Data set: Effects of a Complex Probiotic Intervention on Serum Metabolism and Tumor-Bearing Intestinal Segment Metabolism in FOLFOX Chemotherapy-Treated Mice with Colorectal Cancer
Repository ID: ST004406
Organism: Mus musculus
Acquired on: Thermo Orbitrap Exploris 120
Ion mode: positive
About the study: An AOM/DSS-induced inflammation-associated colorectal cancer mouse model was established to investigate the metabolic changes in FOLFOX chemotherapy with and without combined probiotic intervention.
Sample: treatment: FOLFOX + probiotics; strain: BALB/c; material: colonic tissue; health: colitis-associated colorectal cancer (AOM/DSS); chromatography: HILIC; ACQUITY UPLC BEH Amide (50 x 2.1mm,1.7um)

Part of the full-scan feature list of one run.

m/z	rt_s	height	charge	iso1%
389.215	209	3.2e5	-	-
121.079	209	3.0e6	-	-
188.176	209	2.9e6	1	11
146.165	209	2.6e6	1	8
99.055	209	1.8e6	-	-
130.097	209	1.3e6	-	-
89.107	209	9.2e5	-	-
142.134	209	8.8e5	-	-
212.974	209	8.3e5	-	-
367.143	209	5.9e5	-	-
125.082	209	5.8e5	-	-
85.132	209	5.6e5	-	-
261.119	209	5.6e5	-	-
102.066	209	5.2e5	-	-
70.065	209	4.5e5	-	-
283.101	209	4.5e5	-	-
474.328	209	4.0e5	-	-
131.081	209	3.2e5	-	-
468.245	209	3.1e5	-	-
75.055	209	2.6e5	-	-
120.065	210	3.3e6	1	4
246.108	210	2.7e6	1	10
166.053	210	1.6e6	-	-
178.107	210	1.2e6	1	8
72.081	210	1.1e6	-	-
190.993	210	8.6e5	-	-
384.150	210	6.2e5	-	-
156.149	210	4.7e5	-	-
157.083	210	4.6e5	-	-
74.060	210	4.3e5	-	-
270.156	210	4.2e5	-	-
474.303	210	4.0e5	-	-
220.093	210	3.6e5	-	-
132.066	210	3.5e5	-	-
279.101	210	3.3e5	-	-
242.075	210	2.7e5	-	-
263.069	211	9.1e5	-	-
275.135	211	5.3e5	-	-
173.103	211	4.2e5	-	-
174.087	211	2.5e6	1	7
253.015	211	2.0e6	-	-
288.166	211	1.7e6	-	-
332.095	211	1.5e6	-	-
354.077	211	9.2e5	-	-
310.113	211	9.0e5	-	-
295.025	211	8.4e5	-	-
289.187	211	8.3e5	-	-
318.986	211	7.8e5	-	-
215.139	211	6.9e5	-	-
379.007	211	6.5e5	-	-
86.060	211	5.9e5	-	-
274.092	211	5.7e5	-	-
255.145	211	5.6e5	-	-
292.102	211	4.5e5	-	-
306.159	211	4.3e5	-	-
213.022	212	1.8e6	-	-
284.135	212	1.4e6	1	13
381.073	212	1.3e6	-	-
226.079	212	1.3e6	-	-
273.043	212	1.1e6	-	-
160.108	212	9.2e5	-	-
256.094	212	9.0e5	-	-
375.235	212	7.0e5	-	-
275.171	212	6.5e5	-	-
102.055	212	5.7e5	-	-
204.098	212	4.9e5	-	-
441.094	212	4.5e5	-	-
484.226	212	4.4e5	-	-
231.109	212	4.0e5	-	-
304.161	212	4.0e5	-	-
232.165	212	3.6e5	-	-
131.047	212	3.5e5	-	-
248.160	212	3.2e5	-	-
276.018	212	3.0e5	-	-
252.095	212	2.8e5	-	-
171.076	212	2.8e5	-	-
185.032	213	3.1e6	-	-
101.071	213	2.4e6	-	-
695.193	213	2.2e6	-	-
521.283	213	2.0e6	1	26
709.345	213	1.7e6	1	33
207.014	213	1.3e6	-	-
505.161	213	1.2e6	-	-
151.048	213	1.0e6	-	-
279.050	213	1.0e6	-	-
337.109	213	9.6e5	-	-
385.256	213	9.0e5	1	18
375.065	213	7.7e5	-	-
152.032	213	7.5e5	-	-
416.286	213	6.9e5	-	-
444.069	213	5.8e5	-	-
463.197	213	5.7e5	-	-
431.128	213	5.3e5	-	-
612.120	213	5.1e5	-	-
465.245	213	4.8e5	-	-
278.076	213	4.7e5	-	-
654.165	213	3.8e5	-	-
85.048	213	3.8e5	-	-
371.192	213	3.8e5	-	-
387.235	213	2.7e5	-	-
